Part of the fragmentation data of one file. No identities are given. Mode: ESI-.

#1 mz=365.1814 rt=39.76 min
[113.078,12],
[157.167,61],
[161.141,11],
[171.197,13],
[185.095,29],
[187.114,17],
[199.199,90],
[203.133,999],
[243.101,17],
[245.212,75],
[257.297,21],
[347.241,137]

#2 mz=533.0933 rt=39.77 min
[179.116,10],
[190.946,29],
[209.029,120],
[353.174,78],
[371.153,999],
[469.573,10],
[487.160,26],
[514.697,14],
[515.319,21]

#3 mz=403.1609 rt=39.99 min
[197.159,154],
[241.094,999],
[283.060,13],
[343.194,18]

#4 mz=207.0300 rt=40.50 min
[191.978,999]

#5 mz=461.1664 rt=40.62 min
[415.194,999]

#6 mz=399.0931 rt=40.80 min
[128.929,55],
[146.892,37],
[172.975,57],
[191.009,999],
[204.946,125],
[218.103,82],
[219.104,15],
[223.052,172],
[352.325,19],
[367.051,11],
[380.996,139]

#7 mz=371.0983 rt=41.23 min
[113.005,16],
[120.942,23],
[209.045,15],
[231.102,57],
[249.066,999],
[353.182,37]

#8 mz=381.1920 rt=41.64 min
[319.375,12],
[335.365,13],
[337.296,999]

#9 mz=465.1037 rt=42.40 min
[175.084,18],
[177.052,33],
[179.050,15],
[215.143,19],
[217.199,59],
[259.088,324],
[275.176,71],
[285.061,999],
[301.110,10],
[303.151,403],
[309.112,15],
[327.143,12],
[333.233,12],
[345.195,11],
[379.117,28],
[418.945,18],
[421.245,173],
[437.186,951],
[447.130,653]

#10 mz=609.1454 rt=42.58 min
[179.037,20],
[255.087,32],
[271.165,37],
[285.144,40],
[297.170,11],
[299.124,10],
[300.086,339],
[301.169,999],
[343.142,86],
[591.254,19]

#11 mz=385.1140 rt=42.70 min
[191.059,34],
[249.124,71],
[267.176,999],
[367.146,14]

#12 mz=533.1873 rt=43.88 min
[293.144,999],
[305.159,18],
[323.193,694],
[335.275,14],
[353.254,238],
[365.300,12],
[371.196,12],
[377.428,16],
[395.278,183],
[407.395,12],
[413.206,781],
[425.213,156],
[443.258,65],
[497.164,26],
[515.277,167]

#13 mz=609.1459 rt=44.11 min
[255.152,22],
[271.067,59],
[272.098,16],
[299.219,125],
[300.123,531],
[301.185,92],
[314.279,153],
[315.122,999],
[316.193,161],
[324.101,16],
[339.151,27],
[357.144,69],
[358.219,19],
[369.108,15],
[387.224,20],
[459.185,48],
[460.249,14],
[477.246,17],
[489.225,14]

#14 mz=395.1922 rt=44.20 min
[187.230,17],
[263.170,80],
[349.305,999],
[376.309,13]

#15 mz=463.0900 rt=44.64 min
[178.992,11],
[300.153,222],
[301.073,999],
[343.076,19]

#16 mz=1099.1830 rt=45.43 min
[463.080,13],
[505.269,999],
[507.260,12],
[547.054,13],
[548.841,304]

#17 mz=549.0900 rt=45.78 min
[385.081,14],
[386.105,32],
[505.199,999]

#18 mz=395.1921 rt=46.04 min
[314.191,17],
[315.233,106],
[332.247,74],
[333.281,20],
[349.221,999],
[350.298,23],
[376.245,47],
[377.293,29]

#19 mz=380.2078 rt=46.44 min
[334.276,999]

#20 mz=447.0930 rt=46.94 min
[151.064,31],
[178.933,17],
[227.091,21],
[243.070,27],
[255.124,136],
[256.102,19],
[257.221,18],
[269.187,14],
[284.056,960],
[285.061,999],
[286.142,10],
[299.135,31],
[327.187,220],
[357.064,22],
[419.307,17]

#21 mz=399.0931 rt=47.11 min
[128.995,18],
[146.982,27],
[172.994,35],
[190.994,999],
[381.094,151]

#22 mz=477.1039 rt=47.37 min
[150.948,14],
[179.047,11],
[243.124,17],
[257.145,14],
[271.115,47],
[273.203,13],
[285.085,67],
[286.176,24],
[299.075,61],
[300.151,20],
[314.088,999],
[315.098,360],
[329.129,27],
[357.141,228],
[387.122,20],
[449.235,18]

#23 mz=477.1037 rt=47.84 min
[254.048,17],
[270.331,24],
[271.187,54],
[285.105,17],
[299.067,742],
[300.147,155],
[314.085,999],
[315.085,355],
[316.102,12],
[329.240,17],
[342.141,73],
[357.173,230],
[387.230,22],
[449.198,504],
[450.204,48],
[459.158,11],
[462.140,72]

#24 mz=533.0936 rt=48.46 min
[489.188,999]

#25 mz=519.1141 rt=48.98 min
[299.076,73],
[300.072,65],
[314.093,92],
[315.098,999],
[342.029,10],
[357.270,24],
[459.136,24],
[491.216,44]

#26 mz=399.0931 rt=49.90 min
[128.868,131],
[160.907,24],
[187.071,38],
[190.977,66],
[193.110,17],
[205.064,999],
[223.109,634],
[353.144,15],
[363.217,10],
[380.876,63]

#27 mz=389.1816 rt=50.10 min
[165.112,13],
[183.079,47],
[209.202,24],
[227.103,999],
[251.263,31],
[293.102,12],
[329.239,17],
[342.015,11],
[343.264,12],
[345.155,19],
[353.264,21],
[357.362,17],
[371.412,26],
[374.139,57]

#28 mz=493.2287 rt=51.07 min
[433.284,18],
[447.234,999]

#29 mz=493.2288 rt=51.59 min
[429.361,33],
[447.240,999],
[475.334,18]

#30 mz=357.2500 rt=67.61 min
[229.003,35],
[257.293,15],
[271.163,23],
[285.201,18],
[295.285,27],
[311.065,73],
[313.279,89],
[322.043,29],
[323.310,53],
[329.376,16],
[339.248,999],
[341.265,135]

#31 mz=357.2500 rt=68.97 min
[129.016,11],
[140.867,10],
[206.926,10],
[215.147,14],
[227.064,10],
[228.243,14],
[229.197,41],
[257.048,34],
[271.031,15],
[285.041,31],
[289.226,24],
[295.044,15],
[299.333,32],
[310.999,48],
[312.328,24],
[313.282,45],
[314.130,13],
[319.330,30],
[321.653,34],
[323.325,75],
[337.185,12],
[339.242,999],
[341.245,278]

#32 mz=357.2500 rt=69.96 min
[185.195,13],
[215.033,11],
[225.232,16],
[243.202,27],
[295.256,12],
[310.661,16],
[311.305,95],
[313.237,76],
[315.274,12],
[321.272,19],
[322.393,19],
[323.323,68],
[329.222,10],
[339.240,999],
[339.997,16],
[341.197,139]

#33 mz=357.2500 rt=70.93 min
[155.081,30],
[170.985,23],
[183.098,13],
[187.027,30],
[199.063,20],
[241.113,22],
[243.114,17],
[273.323,10],
[295.324,14],
[297.195,25],
[311.070,52],
[313.332,24],
[315.292,12],
[321.066,32],
[323.324,101],
[339.250,999],
[340.023,15],
[341.215,158]

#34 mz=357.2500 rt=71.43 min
[159.123,22],
[187.159,21],
[198.917,15],
[215.218,16],
[243.055,29],
[255.123,16],
[263.291,15],
[267.214,27],
[283.197,22],
[285.280,29],
[292.910,11],
[295.288,17],
[297.363,11],
[299.302,13],
[311.224,47],
[313.202,42],
[314.850,19],
[321.134,19],
[322.003,22],
[323.308,102],
[324.966,16],
[339.245,999],
[341.339,82],
[342.142,23]

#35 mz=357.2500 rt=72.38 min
[185.028,10],
[231.273,11],
[243.157,15],
[257.130,12],
[271.252,38],
[284.098,13],
[285.321,41],
[295.104,23],
[297.360,20],
[311.209,33],
[312.242,12],
[313.349,25],
[321.131,58],
[322.203,19],
[323.342,67],
[329.132,26],
[339.251,999],
[341.413,137],
[342.317,34]

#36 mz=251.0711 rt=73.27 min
[148.971,141],
[150.137,45],
[168.948,77],
[178.030,97],
[179.117,78],
[180.128,72],
[195.156,110],
[207.229,794],
[208.248,636],
[209.174,254],
[210.170,199],
[222.061,430],
[223.008,999],
[224.171,414],
[232.824,62],
[235.028,32]

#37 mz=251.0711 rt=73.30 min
[133.109,26],
[134.019,34],
[146.016,68],
[166.136,64],
[175.221,56],
[179.091,100],
[180.175,158],
[180.994,70],
[193.190,35],
[194.952,67],
[206.969,155],
[208.165,773],
[209.092,663],
[222.060,358],
[223.113,999],
[224.206,800],
[232.867,39]

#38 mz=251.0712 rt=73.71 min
[139.043,70],
[144.904,61],
[146.126,61],
[149.046,85],
[150.111,174],
[161.911,94],
[164.074,32],
[168.854,147],
[177.886,59],
[179.090,57],
[180.140,329],
[182.172,223],
[183.222,445],
[184.048,125],
[186.076,36],
[193.229,114],
[194.031,278],
[195.177,58],
[196.073,67],
[206.157,49],
[206.981,245],
[207.998,999],
[209.195,426],
[216.054,232],
[217.045,110],
[222.145,319],
[223.244,953],
[224.235,901],
[232.078,41],
[249.085,367]

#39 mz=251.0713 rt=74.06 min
[97.131,193],
[165.084,221],
[179.178,99],
[180.943,242],
[183.106,717],
[194.153,678],
[195.130,139],
[204.994,124],
[207.198,689],
[208.167,349],
[209.093,301],
[214.781,205],
[222.174,950],
[223.219,999],
[224.109,115],
[231.072,85],
[233.119,261],
[233.797,68],
[235.228,232],
[249.085,118]

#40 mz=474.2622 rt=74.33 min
[214.109,22],
[277.286,999],
[278.270,336]

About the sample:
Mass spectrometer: LTQ-FT
